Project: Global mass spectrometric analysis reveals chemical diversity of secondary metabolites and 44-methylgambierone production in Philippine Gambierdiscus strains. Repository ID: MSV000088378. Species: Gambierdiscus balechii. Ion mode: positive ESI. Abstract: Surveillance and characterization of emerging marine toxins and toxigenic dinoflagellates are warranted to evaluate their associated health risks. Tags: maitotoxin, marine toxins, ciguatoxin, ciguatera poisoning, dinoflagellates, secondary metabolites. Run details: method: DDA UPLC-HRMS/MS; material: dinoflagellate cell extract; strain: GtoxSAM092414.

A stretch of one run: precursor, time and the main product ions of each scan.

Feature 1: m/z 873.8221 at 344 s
617.4504;999
616.5051;965
645.4961;845
321.2411;805
615.4996;805
351.2257;740
545.4616;659
523.4766;612
577.5106;551
646.4790;549
591.4448;507
595.4772;407
618.4727;362
322.2394;330
599.5133;328
552.4992;316
573.4758;304
571.4589;296

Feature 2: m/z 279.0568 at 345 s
201.0466;999
173.0521;141
171.0340;102
128.0638;73
202.0458;65
154.0780;46
183.0352;45
129.0730;41

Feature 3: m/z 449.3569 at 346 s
149.0254;999
150.0287;609
180.0688;131
148.0105;112
107.9684;108
213.0097;104
151.0353;100
119.0856;93
121.0271;93
139.0739;93
112.0760;89
282.1922;89
177.1022;85
385.1897;81
135.0021;77
315.1969;77
404.2288;77
122.0353;73

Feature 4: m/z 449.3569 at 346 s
149.0279;999
150.0337;437
107.9620;156
284.1478;148
100.1122;120
151.0253;96
121.0316;88
134.1074;88
175.1444;88
111.9915;84
177.1131;76
179.0489;76
158.9723;72
164.9690;72
105.0607;68
176.0934;68
204.1073;68
283.1347;68

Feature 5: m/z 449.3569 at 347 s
149.0179;999
150.0287;436
111.0451;165
127.0378;124
151.0353;124
213.0246;120
112.0738;117
179.1092;103
198.9574;96
153.0587;93
295.0352;82
327.0837;79
203.0679;76
166.1036;72
184.8835;69
215.0902;69
279.1141;69
121.0316;65

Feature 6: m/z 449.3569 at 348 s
149.0254;999
150.0287;432
111.9872;163
107.9705;151
158.9594;131
186.0957;127
138.0911;123
121.1013;111
165.0899;107
199.0931;103
141.1275;95
161.0168;95
371.1645;91
189.0464;79
198.9574;75
293.0284;75
155.0726;71
348.2335;71

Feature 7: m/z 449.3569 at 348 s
149.0229;999
150.0287;318
111.9915;156
107.9641;139
111.0473;139
121.0338;139
228.0881;139
267.1544;139
151.0253;127
283.2587;127
166.9723;121
343.1473;121
158.9465;115
221.1427;110
255.2964;104
337.1736;98
213.0067;92
223.9937;92

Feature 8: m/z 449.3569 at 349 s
149.0204;999
150.0312;401
122.0331;191
199.1017;152
111.0386;122
138.1320;118
137.0544;108
132.9819;103
146.9991;98
147.1182;98
158.9671;98
423.2345;98
145.1100;93
229.1864;93
433.4056;93
135.0021;88
141.0571;88
213.0067;88

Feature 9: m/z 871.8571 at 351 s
615.4945;999
321.2375;586
616.5101;242
617.4656;211
319.2200;181
614.4949;164
551.4993;157
645.4753;149
320.2335;129
351.2296;108
322.2394;106
313.2674;101
577.5056;99
573.4954;99
523.4626;97
591.4249;87
545.4568;84
613.4759;82

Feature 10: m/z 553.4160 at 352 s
313.1805;999
299.3490;301
551.6339;278
109.1045;180
298.3445;147
315.1897;128
471.3318;126
263.1929;98
133.0928;96
466.2505;93
314.1770;82
475.2846;82
296.3335;79
107.9599;72
227.1867;72
379.3013;70
520.5829;68
496.3715;65

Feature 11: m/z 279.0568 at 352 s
201.0466;999
173.0521;187
171.0340;119
202.0458;71
128.0638;55
183.0352;49
129.0661;47

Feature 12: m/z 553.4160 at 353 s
313.1805;999
299.3490;215
314.1734;148
551.6386;126
315.1824;96
516.0690;92
553.4085;81
298.3445;70
300.3446;64
158.9645;54
101.0562;53
296.3264;49
485.3651;49
109.1024;48
312.1819;46
376.6759;46
267.0073;45
182.0842;43

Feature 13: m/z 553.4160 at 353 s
313.1841;999
299.3490;211
314.1915;172
551.6339;170
298.3410;102
109.0981;98
312.1891;95
256.1635;84
315.1860;81
213.0187;79
263.1995;77
172.1140;66
137.1023;61
440.2134;59
110.1049;54
296.3370;54
185.0811;50
166.9750;48

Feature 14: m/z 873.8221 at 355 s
617.4453;999
645.4909;909
616.4949;879
351.2296;715
321.2375;672
615.4996;601
523.4626;591
545.4473;478
313.2746;402
619.4653;393
871.7410;385
595.4722;373
322.2467;339
577.5106;331
599.4933;312
297.1935;292
571.4687;292
591.4299;290

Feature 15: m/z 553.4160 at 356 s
313.1768;999
299.3490;444
551.6339;406
300.3482;332
553.4133;216
191.1481;158
297.3417;158
173.0979;141
155.0879;137
312.1783;137
314.1915;129
124.1282;120
280.2570;120
298.3551;116
109.1003;108
107.9726;95
110.1049;95
156.9741;95

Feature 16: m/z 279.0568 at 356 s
201.0437;999
173.0494;180
171.0366;107
128.0592;79
202.0487;75
129.0707;50
154.0806;41

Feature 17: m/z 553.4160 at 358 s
313.1841;999
299.3455;523
300.3411;476
298.3445;469
551.6098;469
109.0981;348
471.3407;335
101.0644;302
349.2078;302
266.9939;288
107.9663;255
133.1022;241
416.2925;241
495.3509;228
516.4363;214
286.3145;208
314.0211;201
241.2003;194

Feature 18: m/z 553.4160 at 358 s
551.6386;999
298.3339;960
313.1841;950
299.3596;776
109.0960;446
124.1145;388
314.2060;378
158.9594;368
315.1969;359
123.1181;340
188.0743;340
443.3313;320
485.3560;320
280.3152;281
300.3588;262
318.2191;262
458.5466;262
130.0489;252

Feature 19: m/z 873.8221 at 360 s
616.5000;999
617.4554;933
645.4909;792
523.4673;702
545.4473;697
321.2375;662
351.2257;616
615.4894;490
619.4603;444
322.2431;432
591.4448;431
871.7350;416
646.4842;395
577.5154;317
599.5133;299
595.4822;294
549.4926;291
571.4638;281

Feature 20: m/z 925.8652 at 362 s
597.4761;999
645.4909;890
351.2257;573
575.4963;514
669.5084;395
598.5068;301
670.4987;272
576.4981;256
647.5199;241
623.4899;239
646.4894;234
352.2273;220
624.5018;211
109.1024;196
881.7859;147
644.4880;104
671.4846;99
313.2891;97

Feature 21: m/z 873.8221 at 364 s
617.4504;999
616.5000;939
645.4857;807
351.2296;629
523.4813;612
321.2375;507
545.4568;474
615.4894;438
595.4822;387
871.7350;350
618.4473;330
577.5106;323
599.5083;301
619.4755;294
591.4299;292
322.2504;278
571.4736;244
646.4738;227

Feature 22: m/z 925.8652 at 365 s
645.4857;999
597.4911;790
575.5012;611
351.2219;587
669.4819;452
598.5068;448
647.4938;328
623.5001;324
646.4686;316
576.5276;169
670.4828;151
121.1081;135
352.2388;135
109.1003;109
648.5251;107
226.9493;105
624.5121;103
644.4620;103

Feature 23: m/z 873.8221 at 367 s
617.4504;999
616.4899;886
645.4805;733
545.4520;562
321.2338;516
351.2296;494
523.4766;494
615.4996;404
577.5253;336
618.4524;315
599.5133;295
646.4842;295
591.4398;289
322.2467;284
871.7229;266
623.4949;256
595.4672;247
619.4603;217

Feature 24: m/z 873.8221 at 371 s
617.4656;999
616.5101;904
645.4961;830
351.2372;623
321.2448;621
545.4473;565
523.4766;556
322.2504;398
599.5033;384
871.7169;362
615.4945;352
591.4548;345
577.5106;331
646.5050;321
618.4524;298
549.4926;296
623.5052;261
578.5288;248

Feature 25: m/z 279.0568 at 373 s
201.0466;999
173.0494;196
171.0340;107
202.0516;85
128.0615;79
183.0408;53
129.0684;47

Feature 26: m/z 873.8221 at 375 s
616.5000;999
617.4606;943
645.4805;781
351.2296;722
523.4673;645
545.4520;617
615.4894;431
577.5253;421
321.2375;419
599.5133;294
618.4422;270
646.4894;266
322.2504;262
619.4705;259
871.7229;252
595.4772;239
623.5205;231
591.4349;222

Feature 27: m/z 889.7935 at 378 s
591.5045;999
577.5154;879
615.4133;799
339.1942;779
592.5052;620
243.9376;589
617.5215;589
226.9523;560
578.5288;560
242.9257;490
447.9053;390
477.0303;390
149.1278;380
537.2164;380
537.3587;370
279.2406;360
821.6288;350
147.0066;330

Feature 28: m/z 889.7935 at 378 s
591.4996;999
226.9585;745
279.2372;666
615.4235;648
243.9440;570
577.5106;543
537.2307;438
109.1024;429
283.1898;386
242.9257;377
239.2278;351
822.6202;351
578.5239;333
695.5933;324
887.6893;324
367.2174;316
314.0791;307
269.2588;298

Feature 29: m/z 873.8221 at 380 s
616.5051;999
617.4504;771
645.4857;756
321.2338;521
615.4894;428
351.2257;415
545.4377;398
523.4766;378
591.4299;320
618.4575;279
871.7169;274
646.4842;258
322.2431;255
623.4949;239
595.4672;207
577.5204;189
619.4807;177
546.4608;173

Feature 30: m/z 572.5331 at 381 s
260.2337;999
109.1003;582
121.0991;398
131.0822;350
294.2766;331
119.0878;303
117.0713;283
261.2414;261
105.0691;214
133.0999;213
278.2431;203
243.2096;200
107.0836;194
145.1050;180
134.0955;176
123.1227;169
217.1928;167
159.1116;166

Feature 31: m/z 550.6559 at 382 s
298.3445;999
299.3455;145
296.3335;59

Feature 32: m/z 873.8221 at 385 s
617.4554;999
645.4857;878
616.5000;769
351.2334;665
321.2448;586
523.4719;543
545.4664;463
615.4996;422
623.5001;319
577.5302;306
646.5050;285
591.4448;269
595.4623;261
599.5133;256
871.7229;256
322.2394;241
546.4512;222
549.4879;218

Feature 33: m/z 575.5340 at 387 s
109.1003;999
123.1181;338
121.0991;298
119.0856;251
107.0836;247
133.0999;229
313.2746;193
147.1133;182
105.0670;175
137.1335;115
263.2294;112
135.1115;109
111.1141;85
149.1328;84
110.1027;83
120.0858;82
161.1285;80
245.2208;71

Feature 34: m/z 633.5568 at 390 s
321.2375;999
377.2678;396
313.2819;364

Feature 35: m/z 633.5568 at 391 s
321.2375;999
377.2678;374
313.2819;367
319.2273;219
320.2225;210
322.2467;175

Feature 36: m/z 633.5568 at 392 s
321.2375;999
313.2674;371
377.2678;287
319.2200;167
322.2357;125
320.2225;123

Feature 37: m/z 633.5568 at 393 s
321.2375;999
377.2678;348
313.2746;333
319.2273;158
320.2335;147
322.2394;124
314.2786;76
337.2638;54
378.2660;53

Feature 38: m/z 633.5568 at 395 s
321.2375;999
313.2746;276
377.2678;261
320.2261;186
319.2200;151
322.2394;122
314.2713;54
303.2237;52
337.2826;51
378.2620;51
376.2432;48

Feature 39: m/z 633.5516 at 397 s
321.2375;999
313.2710;375
320.2261;285
377.2678;276
319.2200;271
322.2431;149
158.9620;90
378.2700;83
376.2511;80
303.2379;68
314.2858;65
226.9523;62
337.2676;51
499.3618;45
257.2486;43

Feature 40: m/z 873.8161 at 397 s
617.4554;999
616.4899;974
645.4909;838
351.2257;816
523.4673;789
545.4425;674
321.2448;611
871.7350;431
646.4998;429
615.5046;374
618.4625;365
623.5001;358
577.5056;342
546.4560;271
109.1045;261
322.2504;257
574.4857;242
524.4836;227

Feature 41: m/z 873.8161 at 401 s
616.5000;999
617.4453;989
645.4961;758
545.4473;736
351.2219;674
321.2411;652
523.4813;502
618.4473;463
322.2394;431
615.4945;381
623.5154;354
599.4983;340
577.5154;334
646.4738;316
871.7410;313
109.0981;293
352.2388;290
591.4498;277

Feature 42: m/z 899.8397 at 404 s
619.4705;999
643.4807;999
597.4861;929
571.4687;775
645.4909;657
321.2411;610
351.2334;610
549.4782;558
617.4402;503
616.4899;496
598.4868;478
897.7518;455
671.4952;437
325.2103;375
575.5062;371
642.5209;342
313.2674;319
322.2504;319

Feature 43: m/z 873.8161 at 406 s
617.4554;999
616.4949;977
645.4909;927
545.4473;742
523.4719;730
351.2296;720
615.4945;619
321.2448;608
871.7410;457
646.4946;443
618.4575;421
322.2394;349
595.4573;324
546.4512;308
577.5154;305
623.5001;296
599.5033;282
524.4742;238

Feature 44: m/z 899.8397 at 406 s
645.4857;999
643.4651;982
571.4833;951
597.4761;869
351.2296;826
619.4653;813
671.5057;743
321.2338;717
617.4554;665
616.5101;647
549.4879;643
575.4963;508
325.2140;504
621.4989;504
598.5068;439
572.4718;430
121.1036;382
550.4907;378

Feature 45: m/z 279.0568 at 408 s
201.0466;999
173.0494;195
171.0340;115
202.0487;59
183.0380;58
128.0615;55
129.0730;50
154.0755;41

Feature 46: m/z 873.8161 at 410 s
617.4504;999
616.5051;894
645.4857;884
351.2334;789
545.4568;721
523.4626;655
615.4844;581
321.2338;566
577.5352;364
618.4625;351
871.7350;327
322.2394;311
623.5154;288
599.5033;270
646.4790;253
591.4199;248
109.0981;235
546.4560;233

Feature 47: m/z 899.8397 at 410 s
643.4755;999
619.4552;832
351.2296;807
571.4833;720
617.4606;706
597.4861;684
616.5000;655
321.2411;565
645.4649;539
549.4734;525
599.4933;478
615.4894;445
671.5004;434
598.4818;391
644.4880;391
322.2467;376
897.7641;366
620.4537;355

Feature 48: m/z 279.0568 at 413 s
201.0437;999
173.0494;172
171.0340;116
128.0615;64
202.0487;59
183.0325;56
129.0661;50
154.0729;42

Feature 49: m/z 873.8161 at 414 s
617.4453;999
616.4899;971
645.4753;919
545.4520;682
351.2257;646
321.2375;529
523.4673;496
615.5046;417
577.5154;372
618.4625;372
646.4894;327
623.4949;286
599.4933;271
322.2431;269
871.7410;250
546.4512;212
595.4672;207
313.2710;203

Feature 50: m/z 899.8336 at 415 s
645.4805;999
597.4811;938
571.4589;756
643.4600;695
549.4734;680
351.2219;579
617.4554;498
575.5012;489
619.4603;483
616.4847;475
671.4846;417
897.7334;385
325.2177;371
321.2338;353
642.5053;350
313.2710;330
109.1024;316
599.4933;287

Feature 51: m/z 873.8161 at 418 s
616.5000;999
645.4753;968
617.4402;689
523.4673;569
545.4616;545
321.2375;542
351.2180;511
615.4894;406
871.7229;312
623.5001;303
524.4695;286
618.4575;263
599.4883;255
646.4842;252
322.2467;249
577.5106;233
123.1159;198
239.2310;194

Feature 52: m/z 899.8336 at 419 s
619.4603;999
571.4589;987
597.4861;918
643.4651;787
645.4805;756
321.2411;718
617.4554;679
351.2180;675
616.4899;652
549.4734;621
572.4718;532
598.4767;498
620.4741;444
325.2140;440
352.2388;432
313.2674;428
646.4790;424
615.4945;421

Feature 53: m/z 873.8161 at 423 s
616.5101;999
617.4554;784
645.4753;766
351.2257;647
545.4616;643
523.4673;634
615.4844;479
321.2375;435
595.4722;355
871.7289;349
618.4524;317
322.2394;264
591.4398;213
646.5102;206
577.5106;203
109.0981;201
524.4695;197
599.4933;192

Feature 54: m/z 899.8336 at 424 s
617.4504;999
351.2296;996
597.4811;739
549.5022;733
645.4805;722
571.4638;687
643.4651;664
619.4807;581
321.2448;487
575.4865;461
671.4952;458
615.4945;406
620.4741;398
616.4899;389
598.5068;306
618.4473;301
322.2394;286
325.2213;266

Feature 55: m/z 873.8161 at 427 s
616.5101;999
617.4453;927
645.4701;700
545.4473;602
523.4719;595
615.4894;585
321.2411;561
351.2257;553
646.4894;389
871.7108;320
618.4473;307
595.4672;263
577.5154;257
599.4833;232
623.5052;222
524.4648;206
313.2638;199
546.4703;190

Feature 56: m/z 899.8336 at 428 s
571.4736;999
643.4703;966
597.4761;946
619.4705;853
617.4554;833
645.4701;813
575.4963;681
351.2257;608
321.2411;575
616.4797;542
549.4974;493
644.4724;397
620.4792;380
618.4778;377
325.2066;354
572.4767;331
598.4918;327
615.4844;304

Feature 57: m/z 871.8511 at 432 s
615.4945;999
321.2338;531
616.5000;264
319.2237;183
645.4805;152
617.4554;151
614.4746;147
523.4626;124
551.5041;117
573.4905;109
545.4425;87
320.2225;86
613.4658;86
595.4722;69
109.1003;61
351.2334;59
524.4695;59
575.4963;56

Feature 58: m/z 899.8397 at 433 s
571.4589;999
643.4651;824
645.4753;808
351.2296;762
617.4707;655
549.4734;621
597.4811;618
616.5000;590
619.4501;587
671.5004;568
321.2411;437
615.4844;378
618.4473;374
575.5110;362
623.4847;325
550.5051;321
598.4717;312
576.5030;300

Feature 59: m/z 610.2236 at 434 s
266.9973;999
221.0819;756
355.0669;714
281.0488;713
147.0636;288
400.9814;231
356.0700;185
149.0454;152
268.0012;148
268.9835;140
282.0547;110
326.9727;90
222.0869;82
357.0630;64
285.0038;60
283.0452;58
207.0291;57
401.9899;46

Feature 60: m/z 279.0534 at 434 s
201.0437;999
173.0467;185
171.0340;107
202.0487;60
128.0592;57
129.0684;53
183.0325;45
154.0729;40

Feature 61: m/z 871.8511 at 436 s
615.4894;999
321.2411;548
616.4899;270
614.4797;175
319.2237;163
645.4805;128
617.4504;119
551.4993;110
523.4673;102
573.4905;101
320.2225;99
545.4425;93
524.4742;80
351.2219;75
322.2394;64
613.4759;63
575.4963;63
109.0981;57

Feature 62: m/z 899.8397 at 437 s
643.4548;999
571.4736;994
619.4705;827
597.4861;756
645.4909;711
351.2296;681
616.5000;583
617.4351;529
325.2066;431
620.4792;419
549.4879;395
598.4918;372
550.4811;351
321.2375;324
671.4846;321
313.2746;306
623.5256;277
575.5012;274

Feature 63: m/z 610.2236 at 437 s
267.0006;999
221.0819;852
355.0669;753
281.0522;689
147.0636;454
268.9768;253
267.9911;247
356.0662;229
400.9855;217
149.0454;190
282.0444;133
357.0707;130
222.0869;106
401.9776;106
223.0821;104
326.9579;89
207.0262;78
283.0555;78

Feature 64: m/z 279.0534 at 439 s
201.0466;999
173.0521;167
171.0366;107
183.0352;69
202.0487;65
128.0592;57
129.0684;48

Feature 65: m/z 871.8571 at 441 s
615.4996;999
321.2375;487
616.4899;239
645.4753;166
319.2273;163
614.4746;153
617.4606;123
523.4719;114
575.5110;111
551.5089;100
322.2431;90
351.2334;85
109.1003;78
320.2298;75
613.4708;74
239.2373;72
313.2710;66
577.5204;61

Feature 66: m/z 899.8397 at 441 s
571.4736;999
643.4807;999
645.4753;955
549.4926;837
351.2296;782
597.4911;715
617.4606;667
619.4755;603
313.2674;533
616.4899;463
671.4952;431
325.2103;415
646.4946;409
109.1024;364
321.2448;364
550.4859;361
618.4575;357
897.7396;339

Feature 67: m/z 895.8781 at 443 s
549.4879;999
319.2273;519
575.5012;429
313.2746;414
550.4955;318
576.5178;259
551.5041;248
239.2405;203
613.4911;185
109.1024;172
121.0968;166
201.1685;163
623.5103;158
123.1136;147
615.4894;141
117.0646;138
595.4672;137
145.1001;135

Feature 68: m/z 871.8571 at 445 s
615.4945;999
321.2411;557
616.5051;214
319.2273;209
614.4848;150
617.4504;125
551.5041;117
320.2225;106
645.4701;102
322.2394;99
573.4807;81
523.4673;80
575.5110;80
545.4568;77
226.9493;67
524.4695;67
577.5253;59
109.1003;54

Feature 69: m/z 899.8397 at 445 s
597.4911;999
643.4755;990
351.2257;882
645.4961;840
549.4879;754
571.4833;742
619.4705;640
617.4707;610
575.4963;586
598.4918;562
616.5153;371
325.2177;359
671.5110;344
109.1045;311
322.2504;293
897.7396;293
623.5205;287
644.4880;278

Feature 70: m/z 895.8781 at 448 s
549.4830;999
575.5012;539
319.2310;512
550.4955;357
551.4993;343
313.2746;298
576.4932;210
623.5001;210
621.4887;192
615.5098;188
613.4860;186
577.5204;174
597.4961;161
109.0960;161
239.2373;157
131.0869;149
145.1001;145
201.1598;141

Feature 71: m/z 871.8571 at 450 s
615.4945;999
321.2448;449
616.4899;205
319.2200;168
614.4949;131
617.4554;116
573.4857;112
551.4945;110
351.2257;104
523.4719;100
320.2298;93
545.4711;80
575.4963;72
239.2437;67
322.2431;65
645.5013;64
313.2746;63
613.4810;62

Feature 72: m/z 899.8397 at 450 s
351.2334;999
645.4805;703
597.4861;637
549.4879;571
643.4651;538
571.4589;514
617.4554;506
619.4705;419
321.2338;316
616.5153;312
598.4868;255
671.5057;253
575.5160;251
551.5041;230
644.4672;224
595.4822;218
239.2373;214
550.4907;208

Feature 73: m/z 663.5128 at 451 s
495.2644;999
439.2009;472
496.2712;180
383.1404;162
551.3311;108
440.2091;64

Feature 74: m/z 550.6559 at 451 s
298.3481;999
299.3490;123
327.0726;69
383.1485;54
